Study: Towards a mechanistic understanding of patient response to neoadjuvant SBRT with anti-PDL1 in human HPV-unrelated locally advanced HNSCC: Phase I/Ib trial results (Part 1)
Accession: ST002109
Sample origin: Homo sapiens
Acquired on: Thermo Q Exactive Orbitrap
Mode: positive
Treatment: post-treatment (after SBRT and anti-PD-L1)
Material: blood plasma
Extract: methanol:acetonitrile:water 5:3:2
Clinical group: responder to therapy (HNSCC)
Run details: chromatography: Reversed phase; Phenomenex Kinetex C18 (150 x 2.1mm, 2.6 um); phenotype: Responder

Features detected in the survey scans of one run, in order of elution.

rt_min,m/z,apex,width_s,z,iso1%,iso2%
3.34,83.040,4.9e4,14,-,-,-
3.34,203.092,4.5e4,20,-,-,-
3.34,212.093,3.6e4,5,-,-,-
3.34,175.061,3.5e4,28,-,-,-
3.34,158.071,3.4e4,4,-,-,-
3.34,185.082,3.4e4,12,-,-,-
3.34,243.098,3.2e4,4,-,-,-
3.34,203.112,2.5e4,7,-,-,-
3.34,231.099,2.2e4,5,-,-,-
3.34,194.112,2.2e4,2,-,-,-
3.34,228.124,1.5e4,3,-,-,-
3.35,136.070,1.9e4,4,-,-,-
3.35,123.069,1.8e4,7,-,-,-
3.35,74.024,1.6e4,3,-,-,-
3.35,128.118,2.9e5,5,-,-,-
3.35,97.053,4.7e4,5,-,-,-
3.35,100.087,2.8e4,4,-,-,-
3.35,85.053,2.2e4,14,-,-,-
3.36,113.060,6.3e4,2,-,-,-
3.36,155.081,3.6e4,34,-,-,-
3.36,129.102,3.6e4,17,-,-,-
3.36,154.117,2.6e4,3,-,-,-
3.36,109.051,2.5e4,8,-,-,-
3.36,199.180,2.4e4,16,-,-,-
3.36,92.027,2.3e4,4,-,-,-
3.36,254.247,2.2e4,7,-,-,-
3.37,224.067,2.2e4,2,-,-,-
3.38,83.074,3.6e4,27,-,-,-
3.38,178.080,2.6e4,16,-,-,-
3.39,782.567,3.7e5,1,1,44,19
3.39,786.599,2.6e5,1,-,-,-
3.39,296.294,1.9e5,1,-,-,-
3.39,808.581,1.4e5,1,-,-,-
3.39,86.097,9.0e4,1,-,-,-
3.39,369.351,7.8e4,2,-,-,-
3.39,780.550,6.2e4,2,-,-,-
3.39,73.077,4.6e4,18,-,-,-
3.39,147.079,4.4e4,1,-,-,-
3.39,217.104,3.6e4,14,-,-,-
3.39,144.077,3.4e4,17,-,-,-
3.39,169.108,3.2e4,32,-,-,-
3.39,76.059,2.0e4,3,-,-,-
3.39,158.154,1.9e4,7,-,-,-
3.39,137.046,1.4e5,48,-,-,-
3.39,164.082,1.2e5,32,-,-,-
3.39,128.082,9.3e4,31,-,-,-
3.39,268.104,9.2e4,63,-,-,-
3.39,593.157,8.7e4,30,-,-,-
3.39,139.087,7.6e4,31,-,-,-
3.39,126.055,6.8e4,46,-,-,-
3.39,185.941,5.8e4,29,-,-,-
3.39,667.175,5.4e4,8,-,-,-
3.39,241.119,5.1e4,6,-,-,-
3.39,144.065,4.6e4,54,-,-,-
3.39,128.071,4.6e4,32,-,-,-
3.39,186.087,4.0e4,32,-,-,-
3.39,257.114,3.9e4,31,-,-,-
3.39,231.135,3.9e4,20,-,-,-
3.39,264.090,3.5e4,8,-,-,-
3.39,164.095,3.1e4,23,-,-,-
3.39,138.055,3.0e4,22,-,-,-
3.39,130.098,2.8e4,10,-,-,-
3.39,155.056,2.6e4,13,-,-,-
3.39,201.096,2.4e4,24,-,-,-
3.39,217.119,2.4e4,10,-,-,-
3.39,142.050,2.2e4,12,-,-,-
3.39,297.242,2.2e4,8,-,-,-
3.39,142.089,1.9e4,5,-,-,-
3.39,281.051,1.9e4,8,-,-,-
3.39,157.097,1.8e4,9,-,-,-
3.40,223.063,3.7e5,50,-,-,-
3.40,123.055,3.7e5,18,1,8,12
3.40,96.069,3.4e5,29,-,-,-
3.40,176.105,2.2e5,29,1,10,-
3.40,125.082,1.9e5,36,-,-,-
3.40,220.119,1.1e5,31,-,-,-
3.40,162.090,1.0e5,29,-,-,-
3.40,207.124,7.0e4,28,-,-,-
3.40,137.058,6.5e4,30,-,-,-
3.40,141.053,4.9e4,30,-,-,-
3.40,611.166,3.7e4,7,-,-,-
3.40,180.113,3.2e4,32,-,-,-
3.40,106.053,2.9e4,6,-,-,-
3.40,108.045,2.8e4,31,-,-,-
3.40,184.957,2.4e4,6,-,-,-
3.40,154.086,2.3e4,8,-,-,-
3.40,119.048,2.2e4,5,-,-,-
3.40,71.025,2.2e4,4,-,-,-
3.40,269.211,2.0e4,15,-,-,-
3.40,212.093,1.7e4,4,-,-,-
3.40,186.131,1.6e4,2,-,-,-
3.41,80.050,3.5e5,31,-,-,-
3.41,94.053,2.9e5,29,-,-,-
3.41,97.064,2.6e5,35,-,-,-
3.41,149.095,1.1e5,30,-,-,-
3.41,101.060,4.8e4,30,-,-,-
3.41,86.037,4.0e4,4,-,-,-
3.41,230.103,3.9e4,22,-,-,-
3.41,135.092,3.2e4,11,-,-,-
3.41,159.113,2.7e4,7,-,-,-
